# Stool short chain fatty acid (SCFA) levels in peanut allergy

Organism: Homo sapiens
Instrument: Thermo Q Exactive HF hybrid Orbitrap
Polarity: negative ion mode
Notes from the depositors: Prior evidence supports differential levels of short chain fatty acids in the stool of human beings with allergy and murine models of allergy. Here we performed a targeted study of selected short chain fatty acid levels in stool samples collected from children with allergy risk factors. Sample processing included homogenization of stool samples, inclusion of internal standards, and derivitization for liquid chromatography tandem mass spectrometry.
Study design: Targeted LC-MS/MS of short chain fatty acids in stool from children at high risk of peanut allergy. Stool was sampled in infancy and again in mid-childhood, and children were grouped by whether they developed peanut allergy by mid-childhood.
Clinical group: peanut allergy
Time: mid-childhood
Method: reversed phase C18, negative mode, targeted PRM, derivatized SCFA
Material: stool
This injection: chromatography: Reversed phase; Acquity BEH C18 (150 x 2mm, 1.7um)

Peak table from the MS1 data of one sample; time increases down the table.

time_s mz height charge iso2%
247 358.8415 2.1e4 - -
247 184.8947 1.8e4 - -
247 332.8600 1.3e4 - -
247 328.8308 1.2e4 - -
247 172.9572 1.2e4 - -
247 244.8505 1.4e4 - -
247 176.0651 1.3e4 - -
247 261.8924 1.2e4 - -
248 196.9213 2.4e4 - -
248 159.8592 1.4e4 - -
248 161.8932 1.3e4 - -
248 208.0835 1.3e4 - -
248 312.8594 1.1e4 - -
248 188.9123 1.6e4 - -
248 273.9185 1.5e4 - -
248 252.9163 1.4e4 - -
248 210.9401 1.3e4 - -
248 262.9118 4.3e4 - -
248 328.9040 2.4e4 - -
248 178.0251 1.3e4 - -
248 167.0648 1.2e4 - -
248 222.0881 1.2e4 - -
248 339.1675 3.6e4 - -
248 184.8891 1.2e4 - -
249 190.9748 3.7e4 - -
249 198.8848 2.3e4 - -
249 257.8567 1.6e4 - -
249 277.8769 1.5e4 - -
249 201.0413 1.4e4 - -
249 200.8802 1.2e4 - -
249 241.9104 1.1e4 - -
249 235.9900 1.0e4 - -
249 246.8476 1.4e4 - -
249 259.9161 1.3e4 - -
249 311.8521 1.4e4 - -
249 193.9316 1.3e4 - -
249 261.8924 1.3e4 - -
249 238.0945 1.3e4 - -
249 158.0464 2.7e4 - -
249 348.8593 1.7e4 - -
